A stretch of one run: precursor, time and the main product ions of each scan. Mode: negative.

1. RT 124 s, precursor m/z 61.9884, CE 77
45.9935 ... 61,
61.9885 ... 999

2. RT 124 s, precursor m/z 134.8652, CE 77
99.9262 ... 28,
105.0297 ... 8,
134.8656 ... 999

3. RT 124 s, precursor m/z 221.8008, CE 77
123.9022 ... 999,
193.7865 ... 89,
221.8004 ... 115

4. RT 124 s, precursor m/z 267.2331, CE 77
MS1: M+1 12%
83.7696 ... 146,
267.2329 ... 999

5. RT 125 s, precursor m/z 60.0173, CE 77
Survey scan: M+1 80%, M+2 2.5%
60.0173 ... 999

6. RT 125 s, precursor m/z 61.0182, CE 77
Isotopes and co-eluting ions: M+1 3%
61.0182 ... 999

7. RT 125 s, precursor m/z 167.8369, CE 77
57.2537 ... 30,
67.8889 ... 29,
91.7152 ... 33,
95.3751 ... 32,
119.6058 ... 32,
132.8681 ... 999,
167.8373 ... 122

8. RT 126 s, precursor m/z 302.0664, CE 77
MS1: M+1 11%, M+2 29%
54.2731 ... 877,
107.0470 ... 800,
115.7721 ... 930,
173.0729 ... 999,
197.6978 ... 895

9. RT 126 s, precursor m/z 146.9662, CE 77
45.9935 ... 42,
50.6386 ... 26,
61.9884 ... 999,
67.1492 ... 28,
72.3610 ... 24,
84.5758 ... 28,
107.5153 ... 28,
109.0649 ... 25,
116.3640 ... 28,
143.4716 ... 27

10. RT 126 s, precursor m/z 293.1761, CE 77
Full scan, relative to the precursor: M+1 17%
71.0141 ... 52,
96.9605 ... 38,
192.1163 ... 52,
193.1605 ... 22,
220.1471 ... 493,
221.1550 ... 999,
236.1057 ... 663,
274.8812 ... 30,
293.1796 ... 36

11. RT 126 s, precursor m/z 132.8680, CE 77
74.9236 ... 9,
132.8681 ... 999

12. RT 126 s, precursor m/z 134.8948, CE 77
99.9259 ... 115,
134.8944 ... 999

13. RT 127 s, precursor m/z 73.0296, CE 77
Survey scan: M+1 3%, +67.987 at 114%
54.0736 ... 17,
73.0296 ... 999

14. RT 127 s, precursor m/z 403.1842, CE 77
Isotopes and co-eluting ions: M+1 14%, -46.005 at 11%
61.9884 ... 999,
116.0726 ... 116,
168.0191 ... 114,
199.2457 ... 115,
326.2619 ... 118,
340.1871 ... 220

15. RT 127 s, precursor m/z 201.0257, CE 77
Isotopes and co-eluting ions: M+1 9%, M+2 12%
51.9594 ... 66,
59.0139 ... 999,
73.8663 ... 71,
102.2057 ... 90,
145.8254 ... 67

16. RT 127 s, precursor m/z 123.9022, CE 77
44.0709 ... 50,
46.1822 ... 51,
49.2605 ... 48,
49.9017 ... 54,
123.9023 ... 999

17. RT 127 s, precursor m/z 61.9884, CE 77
45.9935 ... 65,
61.9885 ... 999

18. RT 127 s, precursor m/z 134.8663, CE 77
40.9091 ... 11,
99.9257 ... 17,
134.8656 ... 999

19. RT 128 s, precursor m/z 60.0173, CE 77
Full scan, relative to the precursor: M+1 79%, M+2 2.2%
60.0173 ... 999

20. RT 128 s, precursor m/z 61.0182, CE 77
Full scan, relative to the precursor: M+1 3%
61.0182 ... 999

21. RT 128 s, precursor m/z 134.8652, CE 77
55.0459 ... 9,
92.0256 ... 15,
99.9259 ... 29,
134.8656 ... 999

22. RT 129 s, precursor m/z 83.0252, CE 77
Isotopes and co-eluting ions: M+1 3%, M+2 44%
41.0147 ... 387,
83.0251 ... 999

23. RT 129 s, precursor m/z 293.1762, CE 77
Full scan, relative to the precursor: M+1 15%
71.0142 ... 61,
96.9603 ... 31,
148.0534 ... 23,
192.1158 ... 61,
193.1596 ... 40,
220.1472 ... 526,
221.1548 ... 999,
236.0750 ... 22,
236.1057 ... 709,
274.8800 ... 35,
293.1790 ... 61

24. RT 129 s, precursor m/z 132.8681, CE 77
65.0144 ... 9,
132.8681 ... 999

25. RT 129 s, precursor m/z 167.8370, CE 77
51.0319 ... 32,
84.8920 ... 34,
132.8681 ... 999,
167.8361 ... 158

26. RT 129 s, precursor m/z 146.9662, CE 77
45.9936 ... 47,
61.9885 ... 999,
68.9576 ... 24,
141.8913 ... 23

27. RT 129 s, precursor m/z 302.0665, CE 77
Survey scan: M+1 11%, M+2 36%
56.3893 ... 999,
62.2693 ... 773,
63.9707 ... 788,
95.5676 ... 803,
196.9159 ... 887,
225.6978 ... 931

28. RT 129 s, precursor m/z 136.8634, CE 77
99.9262 ... 33,
136.8631 ... 999

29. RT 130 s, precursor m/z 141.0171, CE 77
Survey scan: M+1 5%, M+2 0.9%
59.0139 ... 999

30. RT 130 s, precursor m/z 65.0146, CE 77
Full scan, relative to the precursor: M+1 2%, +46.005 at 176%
52.7391 ... 25,
65.0146 ... 999

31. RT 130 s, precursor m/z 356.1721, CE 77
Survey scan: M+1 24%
61.9885 ... 999,
105.9927 ... 788,
145.0134 ... 948,
241.2435 ... 831

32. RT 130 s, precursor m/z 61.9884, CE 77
45.9935 ... 67,
61.9885 ... 999

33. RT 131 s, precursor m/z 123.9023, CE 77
66.7076 ... 52,
96.3846 ... 64,
123.9022 ... 999

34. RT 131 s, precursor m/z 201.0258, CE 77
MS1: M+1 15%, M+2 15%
59.0139 ... 999,
66.9412 ... 64,
118.9577 ... 72,
157.0358 ... 90

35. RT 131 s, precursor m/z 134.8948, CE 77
46.0439 ... 40,
65.0148 ... 51,
92.0257 ... 223,
99.9261 ... 110,
134.8945 ... 999

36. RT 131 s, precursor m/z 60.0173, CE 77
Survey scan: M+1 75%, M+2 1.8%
59.0140 ... 5,
60.0173 ... 999

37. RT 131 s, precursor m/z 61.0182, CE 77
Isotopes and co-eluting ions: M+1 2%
61.0182 ... 999

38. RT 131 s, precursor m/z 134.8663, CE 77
65.0146 ... 14,
66.0098 ... 10,
92.0255 ... 64,
99.9261 ... 30,
134.8656 ... 999

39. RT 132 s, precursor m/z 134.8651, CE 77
92.0254 ... 66,
99.9260 ... 29,
134.8657 ... 999

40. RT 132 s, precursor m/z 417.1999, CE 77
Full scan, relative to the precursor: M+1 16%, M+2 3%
61.9885 ... 999,
122.9495 ... 185,
130.0880 ... 347,
280.2622 ... 165,
354.2024 ... 255

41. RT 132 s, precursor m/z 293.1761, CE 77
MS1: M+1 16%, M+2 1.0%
71.0141 ... 54,
192.1158 ... 64,
193.1600 ... 33,
220.1471 ... 470,
221.1550 ... 999,
236.0750 ... 26,
236.1056 ... 663,
274.8815 ... 35,
293.1789 ... 50

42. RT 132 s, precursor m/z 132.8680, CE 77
132.8682 ... 999,
132.9005 ... 10

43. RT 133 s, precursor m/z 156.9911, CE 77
45.0667 ... 113,
59.0139 ... 999,
68.9552 ... 90,
112.9230 ... 111

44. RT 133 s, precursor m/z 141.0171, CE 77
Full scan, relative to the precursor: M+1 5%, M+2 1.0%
59.0139 ... 999

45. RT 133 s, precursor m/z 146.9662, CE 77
45.9935 ... 41,
61.9885 ... 999,
69.9809 ... 29,
131.9482 ... 27,
135.9139 ... 26

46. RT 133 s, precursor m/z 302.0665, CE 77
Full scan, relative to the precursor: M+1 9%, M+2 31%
60.7114 ... 819,
69.1476 ... 812,
74.1291 ... 687,
131.5155 ... 999,
153.1060 ... 778,
159.8739 ... 727

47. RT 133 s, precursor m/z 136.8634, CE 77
41.0571 ... 24,
44.0698 ... 26,
59.0139 ... 33,
92.9774 ... 30,
136.8631 ... 999

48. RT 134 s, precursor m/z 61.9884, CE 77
45.9935 ... 59,
61.9885 ... 999

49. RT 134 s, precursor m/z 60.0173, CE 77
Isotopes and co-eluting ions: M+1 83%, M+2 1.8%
60.0173 ... 999

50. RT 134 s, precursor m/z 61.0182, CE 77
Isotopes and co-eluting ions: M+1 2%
61.0182 ... 999

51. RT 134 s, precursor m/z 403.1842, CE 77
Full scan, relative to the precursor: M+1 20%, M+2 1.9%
61.9884 ... 999,
116.0727 ... 136,
145.0540 ... 125,
296.1965 ... 127,
340.1884 ... 398

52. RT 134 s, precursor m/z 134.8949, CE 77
43.9842 ... 34,
65.0147 ... 90,
66.0100 ... 66,
92.0256 ... 523,
99.9261 ... 147,
134.8947 ... 999

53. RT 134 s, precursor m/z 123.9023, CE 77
41.0147 ... 63,
77.0792 ... 55,
82.0411 ... 90,
123.9023 ... 999

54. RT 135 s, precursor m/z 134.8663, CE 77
52.9603 ... 9,
65.0146 ... 27,
66.0098 ... 10,
92.0256 ... 109,
99.9259 ... 40,
126.1511 ... 10,
129.1266 ... 9,
134.8656 ... 999

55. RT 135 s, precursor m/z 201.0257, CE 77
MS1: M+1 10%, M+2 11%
45.4195 ... 83,
51.2716 ... 83,
59.0139 ... 999,
75.0445 ... 75,
121.1593 ... 84

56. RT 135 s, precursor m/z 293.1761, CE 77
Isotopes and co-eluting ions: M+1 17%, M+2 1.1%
71.0137 ... 75,
96.9604 ... 33,
192.1159 ... 57,
220.1469 ... 490,
221.1549 ... 999,
236.0749 ... 23,
236.1057 ... 657,
274.8813 ... 30,
293.1773 ... 34

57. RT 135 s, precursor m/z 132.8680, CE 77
69.0715 ... 9,
70.5784 ... 11,
121.9870 ... 10,
132.8681 ... 999

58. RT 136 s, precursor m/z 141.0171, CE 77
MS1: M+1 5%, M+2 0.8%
59.0139 ... 999

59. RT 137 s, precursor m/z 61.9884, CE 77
45.9935 ... 65,
61.9885 ... 999

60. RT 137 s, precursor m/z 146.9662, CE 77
45.9936 ... 51,
61.9885 ... 999,
94.1130 ... 25,
107.0173 ... 26

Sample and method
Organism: Escherichia coli
Acquired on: Thermo Orbitrap Exploris 240
Material: bacterial cell pellet
Treatment: untreated growth control
Time: 0 h
Strain: clinical isolate
Dataset: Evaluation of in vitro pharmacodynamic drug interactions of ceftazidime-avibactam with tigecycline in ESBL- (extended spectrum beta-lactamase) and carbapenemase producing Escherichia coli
